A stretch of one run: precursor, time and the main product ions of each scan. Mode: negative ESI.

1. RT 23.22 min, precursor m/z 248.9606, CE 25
{112.9844, 999}

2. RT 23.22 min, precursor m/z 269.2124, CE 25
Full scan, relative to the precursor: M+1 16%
{268.7396, 132}
{269.1535, 255}
{269.2122, 999}
{269.2416, 132}

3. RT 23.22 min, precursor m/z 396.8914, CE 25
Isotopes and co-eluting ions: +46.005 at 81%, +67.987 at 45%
{83.8443, 351}
{84.4171, 431}
{97.4758, 999}
{97.4816, 722}
{146.9224, 552}

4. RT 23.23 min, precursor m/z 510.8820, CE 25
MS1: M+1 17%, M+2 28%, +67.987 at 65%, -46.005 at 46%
{97.4774, 999}
{102.1726, 354}
{102.7723, 374}
{102.9552, 569}
{106.5770, 370}
{109.8311, 341}
{268.6550, 390}

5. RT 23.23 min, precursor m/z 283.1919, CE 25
{283.1667, 466}
{283.1942, 699}
{283.2266, 386}
{283.2633, 999}

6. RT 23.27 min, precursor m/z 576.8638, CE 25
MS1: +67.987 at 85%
{84.7960, 490}
{97.4785, 831}
{106.5160, 415}
{115.0937, 413}
{142.2411, 427}
{165.2007, 376}
{304.9135, 999}
{425.5614, 437}

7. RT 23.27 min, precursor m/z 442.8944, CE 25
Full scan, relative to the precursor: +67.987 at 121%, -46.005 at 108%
{102.9552, 999}
{160.8080, 499}
{262.2641, 491}
{277.0220, 464}

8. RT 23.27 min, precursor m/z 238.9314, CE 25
{87.0036, 188}
{102.9556, 999}
{138.1113, 157}
{170.8930, 216}
{195.1391, 265}
{219.0943, 154}

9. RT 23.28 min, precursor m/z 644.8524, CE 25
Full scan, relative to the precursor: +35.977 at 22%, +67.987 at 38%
{97.4766, 468}
{112.7984, 236}
{304.9144, 999}
{365.2665, 246}
{385.5445, 262}

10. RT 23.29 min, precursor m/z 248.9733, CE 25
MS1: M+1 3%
{112.9843, 12}
{248.9731, 999}

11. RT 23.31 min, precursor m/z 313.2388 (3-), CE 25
{75.0066, 707}
{76.5832, 247}
{95.0739, 241}
{97.4783, 531}
{104.9818, 251}
{107.9476, 237}
{114.9346, 757}
{151.9020, 298}
{152.2613, 241}
{187.2592, 249}
{244.8959, 543}
{248.9728, 587}
{255.2321, 343}
{271.1543, 265}
{313.2386, 999}
{407.9236, 249}
{630.8083, 250}
{932.2043, 266}

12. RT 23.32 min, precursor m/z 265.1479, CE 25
{77.8415, 101}
{86.2171, 104}
{92.6431, 103}
{95.6044, 115}
{97.4779, 260}
{112.9551, 124}
{201.8421, 142}
{265.1474, 999}

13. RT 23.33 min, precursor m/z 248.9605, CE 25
{112.9843, 999}

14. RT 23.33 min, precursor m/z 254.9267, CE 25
{78.9572, 140}
{185.8198, 66}
{186.9397, 999}

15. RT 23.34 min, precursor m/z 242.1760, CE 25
{77.0940, 100}
{146.9605, 269}
{162.0484, 154}
{174.9549, 999}
{242.1763, 920}

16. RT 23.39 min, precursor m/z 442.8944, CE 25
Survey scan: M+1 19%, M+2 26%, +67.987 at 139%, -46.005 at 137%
{97.4778, 999}
{102.9553, 371}
{135.9305, 256}
{139.2797, 310}
{318.3287, 246}
{427.5416, 273}

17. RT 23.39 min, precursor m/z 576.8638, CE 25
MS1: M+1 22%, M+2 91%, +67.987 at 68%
{156.9648, 196}
{304.9133, 999}
{349.1187, 196}
{380.1173, 209}
{570.3750, 222}

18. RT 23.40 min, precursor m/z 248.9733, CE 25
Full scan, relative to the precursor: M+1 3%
{112.9842, 10}
{248.9731, 999}

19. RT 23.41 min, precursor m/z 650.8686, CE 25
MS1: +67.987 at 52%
{91.1054, 152}
{91.8999, 163}
{174.9557, 679}
{242.9432, 999}
{243.0350, 163}
{310.9315, 422}
{390.7609, 174}
{406.3381, 213}

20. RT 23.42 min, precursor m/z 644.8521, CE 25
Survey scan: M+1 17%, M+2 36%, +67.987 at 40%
{98.0781, 220}
{113.9518, 279}
{304.9142, 999}
{350.6526, 269}
{364.3946, 326}
{413.3487, 258}

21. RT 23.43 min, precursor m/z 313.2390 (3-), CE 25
{75.0066, 924}
{75.3179, 259}
{97.4786, 947}
{114.9349, 723}
{139.1685, 300}
{145.6546, 271}
{219.1721, 299}
{244.8969, 999}
{248.9721, 695}
{286.9991, 328}
{313.2400, 975}
{439.8170, 276}
{506.3235, 338}
{646.9584, 325}

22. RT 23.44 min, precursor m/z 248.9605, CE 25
{112.9843, 999}

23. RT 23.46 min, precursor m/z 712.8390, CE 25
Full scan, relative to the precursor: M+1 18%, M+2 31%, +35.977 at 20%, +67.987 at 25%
{97.4797, 695}
{272.8495, 327}
{304.9140, 999}
{527.6425, 391}

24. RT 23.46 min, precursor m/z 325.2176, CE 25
{138.0698, 151}
{149.0967, 191}
{168.1805, 164}
{169.9151, 157}
{234.1904, 171}
{267.1953, 166}
{272.8590, 174}
{314.3690, 178}
{325.2169, 999}

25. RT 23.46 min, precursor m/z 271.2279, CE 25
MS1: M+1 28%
{97.4773, 215}
{174.9824, 157}
{271.2274, 999}

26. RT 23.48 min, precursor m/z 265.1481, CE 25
{85.1089, 123}
{205.1951, 122}
{265.1478, 999}

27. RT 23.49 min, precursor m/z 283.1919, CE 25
{145.8296, 327}
{265.1466, 312}
{283.1922, 999}

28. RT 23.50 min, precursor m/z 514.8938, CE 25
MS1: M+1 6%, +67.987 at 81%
{79.4912, 163}
{89.4910, 172}
{97.4791, 694}
{174.9548, 999}
{242.9433, 797}

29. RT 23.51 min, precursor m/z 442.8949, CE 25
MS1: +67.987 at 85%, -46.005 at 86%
{97.4802, 920}
{102.9551, 999}
{283.3650, 566}
{314.7332, 638}
{366.7955, 613}

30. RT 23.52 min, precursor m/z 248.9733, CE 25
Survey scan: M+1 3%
{112.9843, 10}
{248.9731, 999}

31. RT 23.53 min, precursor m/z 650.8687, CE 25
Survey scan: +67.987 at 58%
{75.0682, 198}
{174.9557, 687}
{223.2204, 180}
{242.9431, 999}
{281.7463, 224}
{310.9302, 306}
{378.9207, 201}
{446.8584, 278}

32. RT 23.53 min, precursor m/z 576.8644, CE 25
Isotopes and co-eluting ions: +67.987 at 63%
{89.3376, 451}
{97.4776, 999}
{115.0877, 378}
{304.9133, 677}
{325.1596, 416}

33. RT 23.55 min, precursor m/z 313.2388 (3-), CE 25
{75.0067, 328}
{82.0228, 264}
{91.6465, 238}
{97.4753, 472}
{97.4810, 598}
{97.9805, 254}
{114.9347, 999}
{187.4900, 297}
{196.3000, 308}
{197.0054, 272}
{197.9728, 307}
{244.8968, 293}
{248.9732, 678}
{273.1731, 318}
{313.2390, 909}
{355.1024, 274}
{695.2863, 302}

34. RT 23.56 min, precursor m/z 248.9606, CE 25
{112.9844, 999}

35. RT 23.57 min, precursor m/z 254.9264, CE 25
{112.9843, 69}
{186.9399, 999}

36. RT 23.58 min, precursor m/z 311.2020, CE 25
{99.9818, 48}
{146.9603, 199}
{174.9553, 999}
{203.9994, 52}
{242.9433, 66}
{276.8421, 49}
{299.0614, 47}
{311.1977, 468}

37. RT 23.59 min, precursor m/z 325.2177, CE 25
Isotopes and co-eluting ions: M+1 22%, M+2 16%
{97.4775, 327}
{99.4756, 148}
{103.3259, 173}
{231.4711, 150}
{325.2180, 999}

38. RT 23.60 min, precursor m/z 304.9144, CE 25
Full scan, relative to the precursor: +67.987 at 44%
{97.4238, 71}
{97.4776, 153}
{146.9598, 185}
{151.2576, 77}
{174.9553, 999}
{280.4344, 79}

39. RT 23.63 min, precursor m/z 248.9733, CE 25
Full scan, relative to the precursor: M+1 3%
{112.9843, 11}
{248.9731, 999}

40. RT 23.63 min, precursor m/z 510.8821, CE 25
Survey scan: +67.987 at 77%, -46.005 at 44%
{102.9550, 999}
{104.0505, 410}
{116.1252, 515}
{167.9861, 410}
{422.2287, 351}

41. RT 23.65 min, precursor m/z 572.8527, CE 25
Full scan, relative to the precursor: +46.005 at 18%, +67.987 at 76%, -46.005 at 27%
{104.0011, 558}
{105.9431, 560}
{163.8853, 572}
{164.9272, 774}
{232.9140, 999}
{245.0121, 705}
{425.4705, 663}

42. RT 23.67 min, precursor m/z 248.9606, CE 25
{112.9844, 999}

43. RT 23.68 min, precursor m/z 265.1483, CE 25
{94.9921, 125}
{104.0611, 124}
{196.8945, 114}
{204.9899, 119}
{210.7679, 102}
{265.1479, 999}

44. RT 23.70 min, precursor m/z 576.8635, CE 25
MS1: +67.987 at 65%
{86.4897, 328}
{97.4755, 337}
{97.4809, 412}
{164.3680, 267}
{290.3998, 335}
{304.9142, 999}
{437.9061, 275}

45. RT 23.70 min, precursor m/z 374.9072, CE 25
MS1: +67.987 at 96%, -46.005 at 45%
{102.9551, 999}
{163.0183, 398}
{165.0277, 329}
{201.0010, 375}
{238.8808, 575}
{281.9546, 372}

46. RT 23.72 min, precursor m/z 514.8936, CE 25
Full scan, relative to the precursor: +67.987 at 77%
{85.0820, 119}
{97.4799, 209}
{102.7823, 133}
{118.4278, 112}
{133.6363, 114}
{174.9551, 999}
{242.9426, 617}

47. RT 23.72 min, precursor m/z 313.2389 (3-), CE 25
{75.0067, 896}
{114.9345, 721}
{152.4512, 300}
{205.0027, 222}
{244.8964, 463}
{248.9722, 595}
{299.3938, 286}
{313.2392, 999}
{334.2625, 260}
{437.2148, 299}
{844.4172, 273}
{926.5210, 274}

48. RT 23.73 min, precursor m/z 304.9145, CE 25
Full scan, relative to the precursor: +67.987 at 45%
{86.9396, 93}
{87.0230, 63}
{146.9600, 182}
{174.9413, 132}
{174.9553, 999}

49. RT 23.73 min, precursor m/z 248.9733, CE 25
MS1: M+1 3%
{112.9843, 12}
{248.9731, 999}

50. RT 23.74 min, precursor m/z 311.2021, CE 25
{82.1129, 45}
{146.9602, 107}
{174.9553, 999}
{229.0581, 42}
{282.8845, 54}
{311.2020, 318}

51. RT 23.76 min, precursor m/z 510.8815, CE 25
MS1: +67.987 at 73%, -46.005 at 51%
{76.5175, 727}
{85.4899, 774}
{97.4785, 999}
{102.0561, 712}
{116.6176, 735}
{128.5588, 740}
{236.3426, 623}

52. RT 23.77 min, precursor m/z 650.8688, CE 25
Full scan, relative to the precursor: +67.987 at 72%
{91.0231, 199}
{128.9772, 239}
{150.8526, 218}
{174.9554, 786}
{242.9434, 999}
{310.9312, 285}
{447.1099, 281}
{447.8121, 286}

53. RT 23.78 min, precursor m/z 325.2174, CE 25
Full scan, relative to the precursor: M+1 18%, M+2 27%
{82.9001, 141}
{83.9426, 155}
{89.1029, 141}
{106.0211, 183}
{115.9896, 171}
{235.1580, 170}
{325.2181, 999}

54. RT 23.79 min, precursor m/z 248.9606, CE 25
{112.9843, 999}

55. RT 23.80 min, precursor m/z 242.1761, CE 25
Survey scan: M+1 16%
{112.9370, 124}
{146.9608, 234}
{174.9556, 999}
{242.1746, 727}

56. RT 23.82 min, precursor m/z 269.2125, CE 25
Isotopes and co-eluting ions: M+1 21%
{113.1122, 103}
{269.2126, 999}

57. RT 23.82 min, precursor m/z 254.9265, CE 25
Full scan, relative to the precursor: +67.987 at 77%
{78.9571, 157}
{89.0302, 68}
{186.9400, 999}

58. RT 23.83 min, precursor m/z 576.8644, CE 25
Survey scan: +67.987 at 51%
{97.4794, 999}
{304.9143, 848}
{397.3247, 486}
{398.0413, 469}

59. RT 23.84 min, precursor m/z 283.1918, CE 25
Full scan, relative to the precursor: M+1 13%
{78.9568, 293}
{85.0055, 361}
{104.9348, 295}
{133.0782, 340}
{210.9071, 342}
{252.7433, 317}
{283.1921, 999}

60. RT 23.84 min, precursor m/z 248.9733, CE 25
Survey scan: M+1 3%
{112.9844, 11}
{248.9732, 999}

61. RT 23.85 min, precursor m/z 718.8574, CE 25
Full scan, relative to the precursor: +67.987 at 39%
{174.9557, 739}
{242.9435, 999}
{300.9598, 326}
{310.9300, 377}
{568.9630, 391}

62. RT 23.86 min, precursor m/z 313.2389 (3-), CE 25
{75.0066, 800}
{94.6413, 258}
{97.4757, 356}
{103.6876, 263}
{114.0040, 282}
{114.9347, 450}
{244.8960, 558}
{248.9731, 540}
{263.2472, 315}
{313.2374, 925}
{329.2008, 276}
{525.1557, 255}
{536.3351, 270}
{575.2172, 462}
{575.3085, 999}
{594.1958, 252}
{685.4990, 265}
{746.5859, 321}

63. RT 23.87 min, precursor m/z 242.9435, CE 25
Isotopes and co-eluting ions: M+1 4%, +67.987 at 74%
{107.1116, 31}
{141.9958, 30}
{146.9602, 296}
{173.9037, 38}
{174.9553, 999}
{206.9689, 29}
{225.1489, 53}
{235.2706, 32}

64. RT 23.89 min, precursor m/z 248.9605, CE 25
{112.9845, 999}

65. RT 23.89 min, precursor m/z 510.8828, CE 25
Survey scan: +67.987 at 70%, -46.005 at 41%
{96.0094, 481}
{102.9552, 999}
{131.1697, 475}
{429.8001, 489}

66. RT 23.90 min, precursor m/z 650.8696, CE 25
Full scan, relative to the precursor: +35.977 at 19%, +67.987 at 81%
{135.1770, 180}
{174.9556, 562}
{229.1856, 203}
{242.9437, 999}
{297.7615, 172}
{310.9308, 214}
{511.1582, 204}

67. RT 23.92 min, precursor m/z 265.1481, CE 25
{114.0871, 107}
{115.8993, 135}
{159.0572, 138}
{220.1910, 119}
{265.1477, 999}

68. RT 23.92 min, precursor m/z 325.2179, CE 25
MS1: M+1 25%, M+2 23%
{113.1448, 173}
{174.9562, 207}
{325.2164, 999}

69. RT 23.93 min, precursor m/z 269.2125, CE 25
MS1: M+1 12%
{256.2321, 99}
{269.2123, 999}

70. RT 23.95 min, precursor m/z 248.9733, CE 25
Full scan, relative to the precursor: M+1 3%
{112.9843, 10}
{248.9731, 999}

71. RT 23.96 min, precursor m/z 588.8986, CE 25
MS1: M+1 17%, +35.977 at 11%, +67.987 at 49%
{97.4772, 999}
{99.6522, 388}
{104.3799, 310}
{112.9839, 885}
{232.2773, 315}
{278.3388, 301}

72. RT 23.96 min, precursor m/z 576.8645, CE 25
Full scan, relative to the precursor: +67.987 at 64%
{172.0588, 267}
{174.9555, 672}
{304.9131, 999}
{364.9841, 310}
{455.3303, 280}
{575.2481, 583}
{575.3347, 400}

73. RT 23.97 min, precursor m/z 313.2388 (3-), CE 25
{75.0069, 606}
{95.9549, 272}
{97.4786, 553}
{100.9739, 297}
{108.6777, 265}
{114.9349, 346}
{129.6471, 249}
{130.7629, 239}
{244.8972, 511}
{247.4506, 260}
{248.9742, 824}
{313.2399, 999}
{489.9690, 324}
{625.2541, 316}
{898.5844, 312}

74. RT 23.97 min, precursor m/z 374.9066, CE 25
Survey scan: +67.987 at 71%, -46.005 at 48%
{77.2147, 288}
{88.1102, 272}
{89.7818, 305}
{97.4783, 770}
{102.9550, 999}
{145.5961, 301}
{238.8811, 377}
{299.4553, 316}

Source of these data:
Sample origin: Homo sapiens
Instrument: Thermo Q Exactive Orbitrap
Run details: method: negative ion mode; material: renal cancer cells; strain: RCC4; genotype: STBD1 knockdown (shSTBD1); medium: DMEM with 10% fetal bovine serum; extract: methanol-chloroform lipid extraction
Data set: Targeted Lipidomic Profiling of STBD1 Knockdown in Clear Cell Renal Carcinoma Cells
